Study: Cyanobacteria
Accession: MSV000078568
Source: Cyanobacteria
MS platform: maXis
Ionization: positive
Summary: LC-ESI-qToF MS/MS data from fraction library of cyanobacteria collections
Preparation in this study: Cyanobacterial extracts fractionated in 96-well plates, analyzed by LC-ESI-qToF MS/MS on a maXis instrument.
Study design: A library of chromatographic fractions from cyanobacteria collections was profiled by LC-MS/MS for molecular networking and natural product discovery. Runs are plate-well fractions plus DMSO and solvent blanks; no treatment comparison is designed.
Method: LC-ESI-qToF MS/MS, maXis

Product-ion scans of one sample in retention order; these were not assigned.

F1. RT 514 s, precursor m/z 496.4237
494.5663 24
487.2474 16
467.3026 13
439.2338 12
401.2005 16
400.2076 32
399.2096 100
309.6666 17
226.9494 20
124.0860 12

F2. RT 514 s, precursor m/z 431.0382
429.3120 34
399.1501 40
389.1863 39
369.6672 38
288.0217 36
285.0201 33
226.9519 100
210.0958 33
163.1104 49
60.8897 33

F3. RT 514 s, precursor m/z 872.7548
498.2819 6
497.2925 12
496.2793 14
402.2087 6
401.2078 18
400.2115 27
399.2792 6
399.2084 100
277.0410 4
158.9664 5

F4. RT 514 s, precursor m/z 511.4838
509.5861 51
508.5844 55
414.1982 33
399.2054 100
395.4771 36
334.2350 38
333.7222 37
327.2323 32
210.1160 32
167.1069 32

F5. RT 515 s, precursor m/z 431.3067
429.3260 19
428.2983 33
399.9380 19
345.9821 18
344.0269 19
314.8571 19
303.1495 18
244.0811 25
226.9490 100
191.0267 20

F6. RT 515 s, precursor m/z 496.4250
494.5626 100
463.3195 28
399.2110 61
395.2202 28
375.1976 32
367.1209 45
353.1180 27
226.9475 51
199.0732 30
117.0875 28

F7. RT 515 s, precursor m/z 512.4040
510.3452 100
510.2716 66
509.5817 76
466.2410 65
425.2713 66
310.9112 65
251.1234 72
229.0852 65
208.9870 62
118.0196 63

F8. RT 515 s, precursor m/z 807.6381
760.4445 5
433.1866 12
432.1862 21
431.1815 100
399.2107 21
367.2467 7
244.0702 7
243.0644 7
226.9504 8
114.1518 5

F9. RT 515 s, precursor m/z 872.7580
870.0482 4
497.2817 4
496.2780 8
493.2312 4
430.9101 4
401.2054 10
400.2109 26
399.3532 4
399.2092 100
226.9498 6

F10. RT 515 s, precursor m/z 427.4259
367.2191 72
232.8868 57
229.1574 62
225.1177 57
193.1543 59
179.1284 56
158.9741 73
137.0803 100
109.0999 56
108.0797 79

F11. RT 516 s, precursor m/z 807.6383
583.8876 8
496.2743 9
434.1774 9
433.1774 31
432.1807 26
431.1816 100
401.2047 9
399.2107 37
244.0768 10
226.9447 9

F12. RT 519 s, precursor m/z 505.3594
503.3260 5
503.2032 5
447.1842 6
446.1904 11
445.1862 44
444.2513 7
444.1837 100
357.1082 12
356.1111 15
355.1082 38

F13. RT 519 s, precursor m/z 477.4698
475.3231 100
475.3127 59
470.3065 55
399.2103 86
382.1798 52
351.0757 53
285.2158 52
247.1096 58
158.9642 55
139.0750 63

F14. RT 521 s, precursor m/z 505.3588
447.1910 9
446.2447 9
446.1803 26
445.1891 69
444.1835 100
356.1159 9
355.1074 65
345.0457 12
322.1847 9
272.7035 8

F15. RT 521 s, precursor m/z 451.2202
449.0921 8
437.3394 19
430.2732 6
411.2607 11
348.0452 17
347.0423 100
346.1386 6
346.0483 21
345.1139 6
345.0460 77

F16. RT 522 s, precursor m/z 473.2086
471.3617 23
471.3393 23
471.0757 100
349.2556 10
293.1585 9
286.0875 10
283.0896 9
191.0889 10
150.0175 13
149.0167 18

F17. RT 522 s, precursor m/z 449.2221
365.0560 5
363.0548 3
348.0470 14
347.0439 83
346.0477 17
345.0462 100
127.0367 3

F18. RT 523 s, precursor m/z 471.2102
469.3885 45
425.1369 49
396.0507 45
389.1758 49
341.0012 45
307.1235 47
270.9496 46
201.0863 63
181.0784 46
149.0177 100

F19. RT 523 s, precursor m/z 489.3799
451.0900 32
450.0969 14
449.0904 16
429.2074 19
428.2105 39
413.1817 11
347.0401 26
345.0424 58
340.1390 27
339.1338 100

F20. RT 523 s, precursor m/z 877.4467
453.0919 10
452.0936 20
451.0897 100
450.0926 35
449.0922 81
363.0511 9
348.0432 17
347.0432 62
346.0502 15
345.0443 56

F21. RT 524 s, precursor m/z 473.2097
471.3387 46
471.2504 15
471.0739 100
455.3104 14
451.2009 12
404.9162 14
371.2342 12
317.1424 14
265.9397 13
149.0172 57

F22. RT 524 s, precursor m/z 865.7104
489.2423 14
402.2062 10
401.2047 8
400.2104 22
399.2083 100
356.2174 7
345.2202 8
339.1338 7
309.6845 8
259.0916 7

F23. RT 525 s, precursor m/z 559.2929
557.3611 64
557.2382 59
451.0868 75
450.0928 72
449.0940 64
424.8906 79
349.1397 70
339.1318 100
288.9137 76
216.9178 56

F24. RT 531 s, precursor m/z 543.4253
541.3674 100
541.3237 79
512.3899 79
500.7807 52
495.7879 55
474.0858 53
449.0423 52
430.9027 60
378.1629 58
334.1472 61

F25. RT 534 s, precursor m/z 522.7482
519.3606 82
422.2114 98
364.2507 100
363.2336 78
320.0050 76
249.1093 78
235.1242 85
208.0359 80
169.0368 76
127.1438 78

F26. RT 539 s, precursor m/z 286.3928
284.2938 100
283.9794 4
268.3155 5
268.2929 8
189.1726 4
154.9796 4
141.0859 4
127.9886 4
122.0460 5
116.1074 4

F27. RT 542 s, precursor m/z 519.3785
516.3937 38
445.1884 66
444.1855 100
364.1325 39
355.1070 38
322.3405 37
305.1690 38
285.1816 43
196.1191 42
108.0547 37

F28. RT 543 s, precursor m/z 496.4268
494.5663 100
494.3405 12
430.9104 10
394.2115 14
378.2290 11
362.9259 18
326.1891 11
282.1885 11
226.9492 69
162.9705 11

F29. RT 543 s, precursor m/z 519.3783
517.3494 29
445.1888 35
444.1854 100
380.8614 18
357.1036 20
356.1169 28
355.1060 72
263.8987 18
226.9484 25
171.0970 21

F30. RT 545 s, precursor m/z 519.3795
517.3774 5
517.2585 6
446.1852 6
445.1878 46
444.1847 100
403.3319 3
357.1113 9
356.1113 27
355.1093 95
235.1212 4

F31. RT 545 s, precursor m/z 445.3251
443.3334 100
443.3026 75
443.2391 59
417.0425 49
382.1135 51
381.3012 59
307.9080 53
301.2055 46
252.8767 53
156.1366 52

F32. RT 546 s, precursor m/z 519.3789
517.3697 6
482.2931 4
446.1920 6
445.1875 30
444.1852 70
381.3006 8
357.1116 9
356.1120 42
355.1095 100
177.1288 4

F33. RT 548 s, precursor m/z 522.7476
482.8040 21
446.1884 72
445.1895 68
444.1848 39
357.1077 87
356.1132 100
355.1078 57
286.1271 22
284.1378 21
212.0968 20

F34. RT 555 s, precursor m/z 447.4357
445.2017 100
379.8232 41
346.2166 36
304.1528 41
291.1384 36
282.9359 40
270.0811 44
219.1159 36
163.0820 41
155.0251 36

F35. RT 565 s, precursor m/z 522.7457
520.5791 100
520.4824 68
498.2730 51
472.4356 55
456.8482 81
419.2965 51
388.8423 55
360.2017 52
253.0427 79
243.1741 48

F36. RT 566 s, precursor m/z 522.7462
521.2348 54
476.8681 47
453.1611 47
346.2237 49
270.3105 100
252.8773 71
250.9633 47
231.1385 44
226.9495 46
199.9957 43

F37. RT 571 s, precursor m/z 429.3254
427.2972 7
385.2417 4
243.1323 6
226.9510 41
220.1009 5
219.1027 15
218.1023 100
172.1147 10
158.9611 4
116.0548 6

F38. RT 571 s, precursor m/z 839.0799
702.8674 9
433.1960 7
431.2001 18
430.2094 36
429.2027 100
362.9184 8
226.9503 12
220.0969 8
219.1063 11
218.1021 51

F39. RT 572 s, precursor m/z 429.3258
427.3070 4
385.2442 4
226.9517 26
220.1011 8
219.1042 21
218.1026 100
173.1180 5
172.1131 14
158.9638 5
116.0527 5

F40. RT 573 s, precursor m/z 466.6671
429.2015 8
423.1612 25
352.8622 7
320.1245 8
312.2585 10
304.2161 8
280.8451 7
270.3141 11
243.2907 9
156.1373 100

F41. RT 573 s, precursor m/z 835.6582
702.8632 4
432.2034 6
431.1987 28
430.2062 32
429.2042 100
226.9504 9
220.1013 5
219.1064 15
218.1018 77
156.1351 4

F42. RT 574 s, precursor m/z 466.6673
441.1669 13
425.1525 9
424.1623 6
423.1541 35
404.4265 7
265.8505 6
263.0610 6
242.2836 13
214.2453 6
156.1374 100

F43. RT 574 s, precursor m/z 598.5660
595.7510 63
562.8875 74
491.2920 64
384.1845 88
370.2519 63
321.2366 59
291.2650 59
226.9563 100
162.0181 71
106.9600 77

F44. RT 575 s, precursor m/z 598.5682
596.4155 57
596.3485 49
595.9153 36
336.2665 41
288.9170 37
262.9218 36
229.2491 38
226.9517 100
199.1248 48
187.0806 38

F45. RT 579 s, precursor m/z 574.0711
565.9149 55
565.3754 61
462.1474 56
439.2558 100
369.8940 62
321.1529 61
295.1514 71
288.9350 57
220.9325 57
179.1367 68

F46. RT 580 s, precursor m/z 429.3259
429.3195 7
427.3225 9
427.2936 9
261.1428 8
243.1358 11
229.1730 7
226.9499 100
221.1232 8
218.1021 49
158.9622 20

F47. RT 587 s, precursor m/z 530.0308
527.3831 49
526.0685 56
521.3658 52
390.8425 50
362.9314 49
345.1994 51
325.3250 49
315.1548 48
236.0872 67
226.9502 100

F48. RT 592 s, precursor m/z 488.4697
486.3602 67
477.3179 80
376.8908 67
375.7289 70
351.6902 67
338.1825 84
281.9142 68
276.1635 100
189.1563 68
135.0489 71

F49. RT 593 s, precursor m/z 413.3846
411.4720 46
411.3036 39
410.4691 100
393.3428 15
286.8879 15
278.8922 14
275.2254 14
262.9233 14
242.8483 16
167.1145 14

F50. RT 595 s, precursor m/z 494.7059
492.5481 99
430.9154 52
424.8989 64
362.9205 94
314.3107 66
265.1198 66
239.0898 73
226.9433 100
158.9580 52
144.8627 53

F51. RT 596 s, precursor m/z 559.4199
555.8541 9
495.1440 6
446.1774 8
445.1826 16
444.1852 46
357.1059 9
356.1120 25
355.1095 100
263.1327 7
263.0601 6

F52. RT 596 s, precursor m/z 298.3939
270.8043 89
258.2794 85
257.1453 72
227.1894 68
184.8877 89
182.8906 65
179.9850 65
159.9622 67
158.9596 83
61.9442 100

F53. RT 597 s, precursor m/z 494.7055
441.2106 29
430.9135 40
362.9289 38
358.3061 27
350.3314 28
309.1183 32
288.9219 79
270.3163 32
261.0531 27
226.9475 100

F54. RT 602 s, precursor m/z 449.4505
447.3131 96
446.3095 72
382.8376 82
288.0002 65
267.8529 81
264.9265 68
259.0355 72
243.9400 100
192.9178 69
161.0595 67

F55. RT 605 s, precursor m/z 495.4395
489.8012 14
446.1405 15
414.2743 19
384.1992 18
335.2453 14
288.9255 15
226.9493 100
223.7653 18
220.9344 15
158.9623 19

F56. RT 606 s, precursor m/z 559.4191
495.3035 3
447.1778 2
446.1910 3
445.1841 7
444.1824 27
358.1121 4
357.1106 9
356.1107 36
355.1091 100

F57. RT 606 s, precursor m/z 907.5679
770.8472 22
523.5981 19
522.5959 100
487.1192 18
486.1283 18
485.1157 43
413.2603 24
226.9499 45
173.1157 17
172.1136 53

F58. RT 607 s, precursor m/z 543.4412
429.2133 7
428.2106 23
414.1852 3
413.2559 3
413.1789 4
341.1375 5
340.1391 31
339.1353 100
333.1486 3
318.1579 6

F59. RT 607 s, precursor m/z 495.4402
493.3174 19
492.5452 41
453.4467 17
429.2722 21
356.9110 16
276.7814 18
226.9501 100
173.1478 16
158.9624 34
105.0341 19

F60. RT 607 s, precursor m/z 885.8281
497.3043 7
496.3028 24
495.5676 6
495.2989 100
494.5640 12
485.4541 4
414.2665 10
413.2657 35
401.2898 6
239.2374 5
